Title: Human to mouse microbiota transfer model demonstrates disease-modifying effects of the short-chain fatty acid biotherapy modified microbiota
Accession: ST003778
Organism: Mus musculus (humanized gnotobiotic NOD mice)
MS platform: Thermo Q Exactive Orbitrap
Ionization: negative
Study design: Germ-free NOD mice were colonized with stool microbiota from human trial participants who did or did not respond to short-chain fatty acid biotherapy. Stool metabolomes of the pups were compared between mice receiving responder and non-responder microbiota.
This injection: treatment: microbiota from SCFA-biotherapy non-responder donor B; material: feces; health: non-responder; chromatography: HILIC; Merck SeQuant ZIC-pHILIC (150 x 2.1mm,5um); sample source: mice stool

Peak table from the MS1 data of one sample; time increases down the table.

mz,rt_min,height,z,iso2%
275.1360,17.43,8.3e5,-,-
411.1074,17.43,8.2e5,-,-
315.1309,17.43,4.7e5,1,-
827.2663,17.43,3.8e5,-,-
321.0754,17.43,2.8e5,-,-
359.1193,17.44,6.1e5,-,-
297.1201,17.44,3.5e5,-,-
420.1553,17.46,1.3e6,1,-
190.0505,17.49,4.4e5,1,-
381.1081,17.51,2.4e6,1,-
195.0297,17.52,3.2e5,-,-
278.0450,17.55,3.1e5,-,-
299.1359,17.57,9.9e5,1,-
275.0884,17.60,9.3e5,1,-
548.1726,17.63,2.9e5,1,-
261.0727,17.69,5.9e5,-,-
456.1355,17.69,5.7e5,1,-
225.0855,17.69,5.0e5,-,-
241.0592,17.69,4.4e5,1,-
331.0786,17.69,4.3e5,1,-
436.1933,17.69,3.8e5,-,-
233.1141,17.71,2.5e6,1,-
319.1622,17.71,1.3e6,1,3
305.0335,17.72,9.7e5,1,-
213.0073,17.72,6.4e5,-,-
333.1413,17.72,5.6e5,1,-
295.0490,17.72,4.5e5,-,-
372.1047,17.74,4.8e5,1,-
258.0617,17.74,2.8e5,-,-
534.1571,17.79,4.0e5,-,-
422.1778,17.79,2.8e5,-,-
323.1456,17.80,3.0e5,-,-
241.0119,17.83,7.9e5,-,-
377.1674,17.85,6.1e5,1,-
454.2051,17.88,1.6e6,1,4
358.0893,17.88,3.4e5,-,-
246.0617,17.90,1.0e6,1,-
305.1468,17.90,2.8e5,1,-
379.0925,17.93,7.9e5,-,-
369.0674,17.96,3.3e5,-,-
263.0410,17.97,3.0e5,1,-
178.9654,17.99,1.0e6,-,-
152.9862,17.99,3.7e5,-,-
274.0567,18.01,1.8e6,1,-
379.1718,18.02,3.0e5,1,-
349.1611,18.02,2.8e5,-,-
423.1252,18.04,3.2e5,1,-
249.0041,18.05,2.9e5,-,-
380.0761,18.07,3.3e5,-,-
479.1989,18.08,1.9e6,1,-
231.0509,18.08,2.7e5,-,-
515.3272,18.13,3.5e5,-,-
225.0073,18.15,6.6e5,1,-
199.9691,18.16,3.0e5,-,-
243.0178,18.18,1.0e6,-,-
96.9600,18.24,1.2e6,-,-
381.1080,18.24,7.7e5,1,7
96.9599,18.35,1.9e6,-,-
244.1665,18.35,5.4e5,-,-
168.9810,18.37,1.0e6,1,6
357.1399,18.37,7.6e5,-,-
219.0508,18.37,7.3e5,1,-
514.3242,18.38,1.2e6,-,-
253.0020,18.40,4.9e5,1,-
241.0021,18.43,5.6e5,1,-
244.0460,18.44,7.1e5,-,-
96.9599,18.46,2.8e6,-,-
262.0565,18.46,7.5e5,1,-
212.9890,18.46,7.1e5,1,14
189.0403,18.46,6.3e5,1,39
230.9994,18.47,8.0e5,1,14
96.9694,18.49,6.4e5,-,-
111.0086,18.51,7.9e5,1,-
205.0351,18.54,7.0e5,-,-
390.1151,18.54,5.1e5,-,-
129.0192,18.66,1.1e6,1,-
88.9879,18.66,9.5e5,-,-
279.0177,18.68,1.1e6,1,4
281.0304,18.68,1.1e6,1,-
222.9915,18.68,4.9e5,1,-
268.0459,18.68,4.8e5,-,-
424.1503,18.69,3.2e5,1,-
260.0408,18.71,7.5e5,1,-
182.9966,18.71,4.6e5,-,-
358.0895,18.71,3.1e5,-,-
220.9760,18.72,4.8e5,-,-
198.9916,18.72,3.2e5,-,-
294.9933,18.72,3.2e5,-,-
88.9879,18.77,1.7e6,-,-
152.9174,18.77,8.6e5,-,-
98.9557,18.77,7.3e5,-,-
301.0232,18.77,5.0e5,-,-
208.9759,18.77,3.5e5,-,-
118.9419,18.78,2.4e6,-,-
194.9272,18.78,1.6e6,-,-
235.0457,18.78,1.4e6,1,-
216.9090,18.78,8.2e5,-,-
285.0282,18.78,7.2e5,1,-
234.9916,18.78,3.2e5,-,-
376.0993,18.80,6.5e5,1,-
157.0140,18.80,5.2e5,-,-
136.9399,18.80,4.9e5,1,-
147.0298,18.80,3.6e5,-,-
158.9343,18.81,4.4e5,-,-
355.0336,18.83,4.4e5,1,-
264.0181,18.88,2.7e5,-,-
248.0410,18.94,2.8e5,1,-
138.9705,19.00,8.6e5,-,-
349.1613,19.08,1.1e6,1,3
317.0511,19.10,8.9e5,1,-
381.1081,19.19,7.7e5,1,6
210.9916,19.24,8.8e5,1,-
254.9814,19.35,6.5e5,1,-
261.0072,19.35,5.2e5,1,6
295.0489,19.35,2.9e5,-,-
275.0230,19.36,2.5e6,1,4
96.9696,19.40,5.8e5,-,-
298.0236,19.40,2.8e5,1,-
254.0127,19.46,8.5e5,1,4
317.1464,19.52,5.0e5,1,-
96.9696,19.57,5.6e5,-,-
168.9811,19.62,1.5e6,1,6
197.0090,19.70,2.7e5,-,-
302.0515,19.71,1.1e6,1,3
514.3240,19.77,1.5e6,-,-
487.3051,19.77,1.1e6,1,37
740.4931,19.77,4.5e5,-,-
237.0073,19.82,3.3e5,-,-
298.0236,19.84,3.7e5,1,-
96.9696,19.87,5.9e5,-,-
313.1555,19.96,4.4e5,-,-
288.0358,20.12,4.3e5,1,-
713.4730,20.12,3.9e5,-,-
515.3272,20.14,4.4e5,-,-
96.9599,20.23,1.4e6,-,-
96.9696,20.25,5.7e5,-,-
469.2032,20.25,4.7e5,1,5
145.0976,20.28,4.0e5,-,-
261.0072,20.31,1.5e6,1,5
239.1013,20.31,3.0e5,1,-
231.9918,20.37,4.8e5,1,-
96.9599,20.45,1.3e6,-,-
424.2296,20.47,3.4e5,1,-
334.0349,20.51,2.7e5,-,-
397.1029,20.54,5.9e5,1,7
197.0090,20.73,1.3e6,1,-
96.9696,20.73,5.3e5,-,-
245.0123,20.83,4.8e5,1,5
355.2096,20.86,6.2e5,1,-
344.1822,20.88,4.1e5,1,-
381.2131,20.98,3.4e5,1,-
467.2235,21.02,3.0e5,1,-
96.9599,21.03,1.2e6,-,-
469.2031,21.03,5.5e5,-,-
326.1717,21.05,6.2e5,1,-
398.1926,21.08,4.2e5,1,-
327.2033,21.09,8.1e5,1,3
427.2303,21.09,3.8e5,1,-
416.2033,21.14,4.6e5,1,-
229.1190,21.16,3.3e5,-,-
360.1766,21.19,3.3e5,1,-
96.9599,21.22,1.2e6,-,-
96.9599,21.31,1.1e6,-,-
161.0930,21.31,6.8e5,1,-
330.1668,21.33,4.8e5,1,-
432.1980,21.34,3.1e6,1,5
342.1665,21.34,1.9e6,1,3
435.2090,21.34,3.2e5,-,-
237.1242,21.38,4.4e5,-,-
131.0824,21.44,8.8e5,1,-
227.1147,21.49,5.1e5,1,-
287.1359,21.50,3.4e5,1,12
339.1296,21.55,5.4e5,-,-
96.9599,21.59,7.9e5,-,-
134.8945,21.66,3.0e5,-,-
116.9284,21.77,1.0e6,-,-
194.9056,21.77,3.8e5,-,-
183.1249,22.12,2.9e5,-,-
94.9805,22.23,3.0e6,-,-
96.9696,22.23,6.6e5,-,-
219.0661,22.23,4.3e5,1,-
203.0886,22.23,3.2e5,1,15
330.9797,22.69,2.8e5,1,8
131.0824,23.46,1.1e6,-,-
195.0860,23.46,5.5e5,1,-
229.0616,23.46,4.3e5,1,-
183.1124,23.50,4.3e5,-,-
164.9392,26.06,3.3e5,-,-
256.8902,26.14,3.0e5,-,-
148.9617,26.21,5.8e5,-,-
134.9610,26.21,5.4e5,-,-
140.9655,26.21,4.3e5,-,-
190.9185,26.35,3.2e5,-,-
156.9430,26.93,1.5e6,-,-
222.9147,27.01,4.9e5,-,-
146.9657,27.06,1.2e6,-,-
167.9314,27.07,6.8e5,-,-
293.1755,27.12,2.5e6,1,-
96.9696,27.12,2.1e6,1,39
111.0198,27.12,3.4e5,-,-
235.9532,27.14,1.9e6,-,-
208.9342,27.14,1.4e6,-,-
236.1050,27.14,6.7e5,1,-
313.9305,27.14,6.6e5,1,10
210.9312,27.14,6.0e5,-,-
166.9834,27.14,4.3e5,-,-
286.9114,27.14,3.6e5,-,-
171.1387,27.14,3.2e5,-,-
256.9189,27.15,2.8e6,-,-
258.9158,27.15,1.2e6,1,6
334.8962,27.15,1.1e6,1,58
154.9471,27.15,5.8e5,-,-
113.0354,27.15,4.9e5,-,-
98.0245,27.15,4.6e5,-,-
121.0292,27.15,4.3e5,1,10
232.9244,27.15,4.1e5,-,-
125.0354,27.15,3.9e5,-,-
99.0198,27.15,3.7e5,-,-
107.0249,27.15,3.3e5,-,-
137.0354,27.15,2.9e5,-,-
257.9183,27.15,2.9e5,-,-
172.9576,27.17,1.8e6,-,-
254.8815,27.17,7.2e5,-,-
252.8836,27.17,6.9e5,-,-
140.0463,27.17,2.8e5,-,-
95.9800,27.18,1.7e6,-,-
134.9728,27.18,3.5e5,-,-
109.0405,27.21,1.0e6,1,-
136.0514,27.21,6.4e5,1,16
122.0358,27.21,6.1e5,-,-
276.9312,27.21,3.7e5,-,-
97.0405,27.21,3.6e5,-,-
92.0252,27.21,3.1e5,-,-
134.0358,27.21,2.9e5,-,-
91.0300,27.21,2.8e5,-,-
124.0514,27.21,2.7e5,-,-
111.0562,27.21,2.7e5,-,-
198.9540,27.23,2.7e5,-,-
148.0514,27.25,3.8e5,-,-
531.2540,27.26,4.4e5,-,-
533.2523,27.28,4.7e5,1,-
115.0762,27.28,3.0e5,-,-
171.1023,27.29,4.2e5,-,-
106.0408,27.32,1.9e6,1,-
199.1700,27.32,1.8e6,1,-
168.0498,27.32,3.0e5,-,-
267.0252,27.34,2.8e5,-,-
96.9598,27.35,3.5e5,-,-
307.0036,27.37,5.4e5,-,-
162.3287,27.37,5.3e5,-,-
204.3332,27.38,1.4e6,3,-
94.9926,27.40,3.9e5,-,-
157.1231,27.40,3.6e5,-,-
507.0264,27.41,3.8e5,-,-
235.1210,27.46,2.0e6,1,-
292.1914,27.46,1.0e6,1,-
235.1699,27.46,1.0e6,-,-
495.3220,27.46,4.1e5,1,-
221.1544,27.48,2.1e6,1,-
226.1640,27.48,1.4e6,-,-
237.1239,27.48,7.2e5,-,-
381.2024,27.48,5.3e5,-,-
233.1542,27.48,4.7e5,-,-
246.1496,27.48,3.2e5,-,-
254.0080,27.48,2.9e5,-,-
138.0194,27.48,2.8e5,-,-
253.0096,27.49,2.8e6,2,-
473.3100,27.49,6.4e5,-,-
220.1465,27.49,5.2e5,-,-
288.1560,27.49,4.7e5,-,-
261.1368,27.49,4.3e5,-,-
276.1964,27.49,3.8e5,-,-
94.9927,27.49,3.4e5,-,-
96.9597,27.49,2.8e5,-,-
453.3340,27.52,6.8e5,1,-
490.3054,27.52,3.1e5,-,-
205.1593,27.55,1.2e6,-,-
487.3047,27.58,3.0e6,1,37
678.4982,27.58,2.2e6,1,6
265.1474,27.58,5.8e5,-,-
257.2388,27.58,3.7e5,-,-
103.0398,27.60,3.0e5,-,-
94.9927,27.60,2.9e5,-,-
250.1444,27.61,4.8e5,-,-
90.9711,27.69,5.6e5,-,-
106.0408,27.92,6.6e5,-,-
713.4722,28.32,3.5e5,-,-
535.2879,28.34,1.5e6,-,-
741.4995,28.35,1.1e6,-,-
699.4768,28.35,2.8e5,-,-
761.4762,28.37,4.0e5,-,-
537.2866,28.38,5.4e5,1,-
536.2912,28.38,4.4e5,-,-
106.0408,28.46,1.4e6,-,-
307.0036,28.60,3.4e5,-,-
150.0016,28.62,1.1e6,1,5
204.3332,28.63,8.8e5,3,-
167.9314,29.01,3.3e5,-,-
146.9657,29.07,1.6e6,-,-
106.0408,29.10,1.4e6,-,-
106.0408,29.39,2.0e6,1,1
109.0405,29.39,3.6e5,-,-
107.0360,29.39,3.2e5,-,-
106.0408,29.70,1.9e6,1,-
109.0405,29.70,3.3e5,-,-
107.0360,29.70,3.0e5,-,-
106.0408,29.97,1.6e6,1,-
109.0405,29.97,3.1e5,-,-
107.0360,29.97,3.1e5,-,-
106.0408,30.54,1.0e6,-,-
106.0408,30.81,1.4e6,1,-
106.0408,31.42,2.4e6,1,-
109.0404,31.42,4.5e5,-,-
107.0360,31.42,4.1e5,-,-
